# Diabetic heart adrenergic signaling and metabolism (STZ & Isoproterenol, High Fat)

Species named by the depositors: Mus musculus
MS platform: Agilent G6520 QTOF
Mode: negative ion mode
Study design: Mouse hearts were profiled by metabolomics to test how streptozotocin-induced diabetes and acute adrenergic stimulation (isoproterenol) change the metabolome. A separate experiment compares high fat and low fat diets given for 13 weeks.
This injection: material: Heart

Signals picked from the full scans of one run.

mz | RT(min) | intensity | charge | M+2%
330.923 | 34.21 | 8.1e2 | - | -
637.212 | 34.23 | 6.4e2 | - | -
233.925 | 34.25 | 7.5e2 | - | -
180.990 | 34.26 | 6.3e2 | - | -
260.923 | 34.26 | 6.0e2 | - | -
289.061 | 34.30 | 1.1e3 | - | -
430.975 | 34.31 | 6.3e2 | - | -
212.085 | 34.31 | 5.8e2 | - | -
256.237 | 34.33 | 8.8e2 | - | -
195.813 | 34.33 | 8.5e2 | - | -
202.055 | 34.33 | 6.3e2 | - | -
938.997 | 34.35 | 1.0e3 | - | -
1122.019 | 34.38 | 9.8e2 | - | -
325.025 | 34.38 | 9.3e2 | - | -
280.984 | 34.38 | 7.3e2 | - | -
174.955 | 34.40 | 7.3e2 | - | -
256.239 | 34.40 | 6.8e2 | - | -
235.000 | 34.40 | 6.0e2 | - | -
465.131 | 34.41 | 1.0e3 | - | -
316.884 | 34.41 | 1.0e3 | - | -
260.920 | 34.41 | 7.0e2 | - | -
276.932 | 34.41 | 6.0e2 | - | -
234.922 | 34.45 | 6.2e2 | - | -
380.972 | 34.46 | 6.0e2 | - | -
599.242 | 34.46 | 5.9e2 | - | -
230.917 | 34.48 | 6.9e2 | - | -
234.998 | 34.48 | 6.2e2 | - | -
332.269 | 34.50 | 7.4e2 | - | -
810.641 | 34.50 | 5.7e2 | - | -
263.009 | 34.51 | 7.2e2 | - | -
176.984 | 34.51 | 6.3e2 | - | -
325.030 | 34.53 | 9.6e2 | - | -
314.904 | 34.55 | 7.2e2 | - | -
281.251 | 34.56 | 7.5e2 | - | -
259.920 | 34.56 | 6.2e2 | - | -
325.187 | 34.58 | 7.0e2 | - | -
828.994 | 34.60 | 7.5e2 | - | -
289.059 | 34.61 | 1.2e3 | - | -
291.085 | 34.63 | 1.1e3 | - | -
465.135 | 34.66 | 8.0e2 | 1 | -
199.804 | 34.66 | 6.5e2 | - | -
367.244 | 34.68 | 6.8e2 | - | -
176.898 | 34.69 | 1.2e3 | - | -
249.038 | 34.69 | 7.8e2 | - | -
845.605 | 34.71 | 1.0e3 | 1 | -
314.908 | 34.71 | 6.6e2 | - | -
198.957 | 34.73 | 9.4e2 | - | -
260.919 | 34.73 | 6.0e2 | - | -
233.926 | 34.74 | 6.7e2 | - | -
293.179 | 34.74 | 6.6e2 | - | -
173.957 | 34.74 | 6.5e2 | - | -
234.927 | 34.76 | 7.4e2 | - | -
392.292 | 34.79 | 1.1e3 | - | -
637.212 | 34.84 | 6.6e2 | - | -
330.980 | 34.86 | 7.3e2 | - | -
745.927 | 34.89 | 7.1e2 | - | -
233.042 | 34.94 | 1.2e3 | - | -
